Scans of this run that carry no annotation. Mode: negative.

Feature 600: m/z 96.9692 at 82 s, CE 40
78.9585|100
79.9570|36

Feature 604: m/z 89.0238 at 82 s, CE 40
60.9924|100
89.0242|11

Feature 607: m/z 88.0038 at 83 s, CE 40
55.3858|3
60.9925|100
69.7526|4

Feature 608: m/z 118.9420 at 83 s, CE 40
59.0134|3
71.0243|2
72.0084|3
72.9927|100
74.0245|3
75.0082|77
95.9519|23
100.9879|8
103.8929|2
118.9423|39

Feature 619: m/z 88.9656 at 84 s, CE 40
60.9925|100

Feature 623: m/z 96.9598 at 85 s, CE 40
78.9585|11
79.9569|4
96.9599|100

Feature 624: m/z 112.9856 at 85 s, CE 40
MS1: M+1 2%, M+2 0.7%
68.9952|100
112.9856|4

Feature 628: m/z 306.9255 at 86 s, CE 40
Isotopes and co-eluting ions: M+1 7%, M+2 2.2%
61.9878|1
90.9711|33
144.9456|100
216.9306|10

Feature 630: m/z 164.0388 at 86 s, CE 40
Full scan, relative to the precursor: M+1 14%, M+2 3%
63.9619|5
76.9700|3
78.9588|9
79.9568|8
96.9599|100
96.9695|14
100.0406|3
108.9377|10
136.9324|29
164.0391|4

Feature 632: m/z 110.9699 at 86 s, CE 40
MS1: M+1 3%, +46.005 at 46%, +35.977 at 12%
78.9585|56
110.9700|100

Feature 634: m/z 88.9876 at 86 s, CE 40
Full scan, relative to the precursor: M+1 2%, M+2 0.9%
60.9924|100
88.9876|59

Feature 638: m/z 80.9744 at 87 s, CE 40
70.2463|100

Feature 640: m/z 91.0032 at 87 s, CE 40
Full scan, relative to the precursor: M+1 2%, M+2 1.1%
60.9926|88
61.9959|46
62.9968|100

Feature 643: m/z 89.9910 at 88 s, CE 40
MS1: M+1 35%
60.9924|100
61.9958|4
89.9912|5

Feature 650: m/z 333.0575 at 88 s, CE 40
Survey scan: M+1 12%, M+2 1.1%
60.9924|23
88.9877|100
153.0303|3
210.1264|1
245.0034|1

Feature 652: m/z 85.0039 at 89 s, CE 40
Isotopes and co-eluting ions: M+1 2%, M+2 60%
57.9927|6
71.9281|1
85.0039|100

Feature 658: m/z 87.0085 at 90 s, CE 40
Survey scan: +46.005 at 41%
59.0132|4
87.0083|100

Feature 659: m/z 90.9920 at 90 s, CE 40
60.9925|85
61.9958|44
62.9967|100
72.9928|25
90.9921|61

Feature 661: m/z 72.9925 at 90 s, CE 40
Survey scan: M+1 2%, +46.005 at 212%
50.7614|2
53.9994|2
55.4155|2
70.4080|1
72.9926|100

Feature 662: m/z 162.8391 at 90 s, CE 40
57.8929|3
72.9925|5
102.1063|4
118.9929|22
162.8392|100

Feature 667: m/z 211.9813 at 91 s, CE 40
72.9926|100
82.7759|44
92.0862|47
94.0623|47
102.7030|52

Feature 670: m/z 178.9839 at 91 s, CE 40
59.0132|20
60.9924|22
71.0133|15
88.9878|100
89.0242|2
90.9779|2
90.9975|9
96.9888|6
134.9684|13
134.9881|9

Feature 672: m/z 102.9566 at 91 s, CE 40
57.0338|3
59.0131|100
74.9614|2
83.0755|3

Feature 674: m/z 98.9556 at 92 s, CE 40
55.0180|1
71.0133|1
72.9927|14
78.9588|1
81.9529|4
98.9557|100

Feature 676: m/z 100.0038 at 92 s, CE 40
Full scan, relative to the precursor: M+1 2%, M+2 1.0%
72.9925|100
100.0037|11

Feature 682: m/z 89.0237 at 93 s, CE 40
60.9924|100
89.0241|8

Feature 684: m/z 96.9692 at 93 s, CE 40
78.9585|100
79.9570|52

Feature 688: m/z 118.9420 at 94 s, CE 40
54.9021|2
59.0134|2
72.9927|100
74.0240|2
75.0082|89
86.9734|2
95.9521|21
100.9879|10
112.0448|2
118.9424|48

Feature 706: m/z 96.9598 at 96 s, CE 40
78.9585|7
79.9569|5
96.9599|100

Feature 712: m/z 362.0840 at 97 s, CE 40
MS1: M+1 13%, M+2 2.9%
60.9925|21
88.9876|100

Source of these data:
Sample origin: Canis lupus familiaris
Acquired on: Thermo Q Exactive Orbitrap
Run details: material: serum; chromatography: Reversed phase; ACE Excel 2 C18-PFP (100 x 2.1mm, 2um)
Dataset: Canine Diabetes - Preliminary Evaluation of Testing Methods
